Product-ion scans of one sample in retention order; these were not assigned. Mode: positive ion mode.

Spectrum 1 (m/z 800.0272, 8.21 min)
strong	799.993 800.001 800.017 800.029 800.037 800.057 800.517
medium	799.522 800.489

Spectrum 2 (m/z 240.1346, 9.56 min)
strong	127.083 240.133 240.137
medium	58.074 85.043 127.088 127.094 155.114 180.973 198.098

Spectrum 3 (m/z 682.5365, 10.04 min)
strong	337.271 682.527 682.534 682.545
medium	337.263 337.281 647.523 665.453 665.496 665.526

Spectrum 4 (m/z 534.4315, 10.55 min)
strong	517.383 517.396 517.402 517.408 517.418 517.431 517.437 534.435
medium	331.202 331.215 331.220

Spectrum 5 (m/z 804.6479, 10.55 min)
strong	746.559 746.582 746.597 746.605 746.617 746.632 804.638 804.654

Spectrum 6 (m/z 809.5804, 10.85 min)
strong	809.580 809.592
weak	242.254

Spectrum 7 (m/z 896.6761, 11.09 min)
strong	838.601 838.613 838.630 838.642 896.670 896.683
medium	810.579 810.591 810.607 838.593

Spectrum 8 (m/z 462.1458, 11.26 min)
strong	429.084 429.090 445.102 445.111 445.120 445.129 462.139 462.145 462.151
medium	341.009 341.014 445.096

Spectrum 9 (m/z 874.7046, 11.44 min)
strong	787.582 787.593 787.601 787.613 874.699 874.708 874.716
medium	786.587 786.595 787.641

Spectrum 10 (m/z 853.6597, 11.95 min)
strong	795.567 795.575 795.583 795.595 795.611 795.619 795.631 853.662 853.670

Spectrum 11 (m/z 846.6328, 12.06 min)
strong	846.626 846.638
medium	184.072 788.604

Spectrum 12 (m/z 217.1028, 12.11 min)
strong	158.009 158.013 217.102 217.106
medium	98.973 98.988 129.131 158.006

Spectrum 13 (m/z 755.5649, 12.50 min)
strong	755.555 755.562
medium	362.274 614.548

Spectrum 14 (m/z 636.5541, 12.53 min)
strong	339.286 601.501 601.521 601.528 601.535 619.531 636.548 636.555
medium	337.270 337.275

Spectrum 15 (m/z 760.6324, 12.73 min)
strong	760.626 760.638
medium	184.072

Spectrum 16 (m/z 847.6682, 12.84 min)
strong	789.593 789.601 789.617 789.628 789.640 789.652 847.662 847.679
medium	788.624

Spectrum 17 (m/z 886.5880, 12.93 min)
strong	886.585
medium	788.588 788.620
weak	264.144

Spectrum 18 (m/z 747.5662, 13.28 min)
strong	747.568 747.576
medium	606.522 606.561

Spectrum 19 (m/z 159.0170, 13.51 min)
strong	98.971 98.975 98.980 98.985
medium	59.058 98.947 98.968 99.983 159.018

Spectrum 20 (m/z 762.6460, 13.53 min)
strong	762.637 762.644 762.652
medium	125.000 184.070

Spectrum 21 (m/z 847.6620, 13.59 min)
strong	847.653 847.666
medium	832.669
weak	88.109

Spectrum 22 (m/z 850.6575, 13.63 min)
strong	850.652 850.660 850.669
medium	799.662 799.670 799.686
weak	799.634 833.588

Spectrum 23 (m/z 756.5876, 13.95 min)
strong	756.583 756.595
medium	88.109 136.023 615.504 615.557

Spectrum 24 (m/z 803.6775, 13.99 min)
strong	641.621 803.666 803.674
medium	413.273 641.614

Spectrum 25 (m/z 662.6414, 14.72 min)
strong	644.605 644.612 644.619 644.626 644.633 644.648 662.633 662.647

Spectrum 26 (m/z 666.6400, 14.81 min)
strong	648.608 648.618 648.629 648.643 666.647

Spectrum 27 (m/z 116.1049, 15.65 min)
strong	74.098
weak	72.081

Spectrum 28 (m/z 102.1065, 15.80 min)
strong	58.067 60.047 60.086 74.099 74.101
medium	72.083

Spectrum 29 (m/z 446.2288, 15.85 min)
strong	446.223 446.232
medium	59.062 59.066 405.224 430.102

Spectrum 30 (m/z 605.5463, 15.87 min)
strong	605.434 605.520 605.531 605.538 605.548 605.559 605.569 605.590
medium	605.326 605.388 605.395 605.406 605.461 605.479 605.507
weak	605.840

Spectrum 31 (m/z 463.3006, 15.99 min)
strong	179.027 430.085 446.107 446.116 446.122 446.128 446.137 463.294 463.303

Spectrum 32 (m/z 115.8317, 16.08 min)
strong	74.099
weak	72.083

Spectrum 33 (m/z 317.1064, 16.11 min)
strong	317.103 317.111
medium	59.063 256.962 300.289

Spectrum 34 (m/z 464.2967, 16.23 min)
strong	74.100 431.088 447.098 447.110 447.116 447.122 464.295 464.301

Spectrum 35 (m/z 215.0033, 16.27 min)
strong	156.949 156.956 215.000 215.004
medium	59.062 131.078 139.921 156.944 157.025 173.090 173.126 173.129

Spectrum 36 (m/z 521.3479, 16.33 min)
strong	463.276 463.288 463.294 463.300 521.340 521.347 521.353
medium	463.270

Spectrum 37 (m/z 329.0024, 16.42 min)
strong	174.991 329.002 329.007
medium	98.981 176.991 250.993 250.997 252.991 253.000

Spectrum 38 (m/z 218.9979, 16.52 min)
strong	59.064 159.030 159.037 177.981 218.996 219.000
medium	59.060 59.069 98.972 159.007 160.939 160.946

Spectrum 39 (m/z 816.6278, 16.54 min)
strong	816.603 816.623 816.639 816.647 816.668 816.700 816.708
medium	816.381 816.466 816.510 816.571 816.728 816.853 817.051

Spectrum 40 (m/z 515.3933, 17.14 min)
strong	329.203 457.289 457.295 457.302 515.399
medium	513.835

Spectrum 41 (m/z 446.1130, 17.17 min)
strong	59.061 59.065 301.136 430.082 446.109
medium	60.073 60.077 158.962 167.074 168.141 183.098 185.110 220.986 273.946 281.998 283.145 334.083

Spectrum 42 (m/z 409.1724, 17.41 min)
strong	59.062 244.955 409.167
medium	186.995 351.165 392.271 392.294

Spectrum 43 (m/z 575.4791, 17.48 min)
strong	59.065 575.478 575.484

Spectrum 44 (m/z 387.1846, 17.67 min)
strong	59.061 105.070 304.964 387.179 387.185 387.190

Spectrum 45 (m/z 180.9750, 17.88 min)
strong	122.981 180.978
medium	98.977 139.995 140.000 140.007

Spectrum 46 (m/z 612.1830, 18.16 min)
strong	612.177 612.188
weak	128.946 164.918 222.085 283.046 355.074 356.009 357.055 359.719 425.851 487.809

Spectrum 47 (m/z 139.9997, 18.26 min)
strong	98.971 98.974 98.977 98.980 140.002
medium	54.988 58.064 82.068 99.088

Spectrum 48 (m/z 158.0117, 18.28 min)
strong	98.973 98.977 98.981 158.010 158.013
medium	97.987 98.969
weak	54.987

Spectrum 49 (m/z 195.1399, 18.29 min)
strong	75.043 89.059 116.971 133.083 133.090 136.046

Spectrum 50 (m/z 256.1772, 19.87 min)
strong	239.137 239.141 239.146 239.152 239.159 256.177
medium	89.060 127.082 133.093 196.917 196.925 214.954

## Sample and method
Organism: Homo sapiens
Preparation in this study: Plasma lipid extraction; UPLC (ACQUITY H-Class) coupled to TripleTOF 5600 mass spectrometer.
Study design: Plasma lipidomics of women with cervical intraepithelial neoplasia grades 1 and 2/3, cervical cancer, and healthy controls. The study asks how plasma lipids change along progression from normal to precancer to cancer.
Material: plasma
Clinical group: cervical intraepithelial neoplasia grade 1
Study: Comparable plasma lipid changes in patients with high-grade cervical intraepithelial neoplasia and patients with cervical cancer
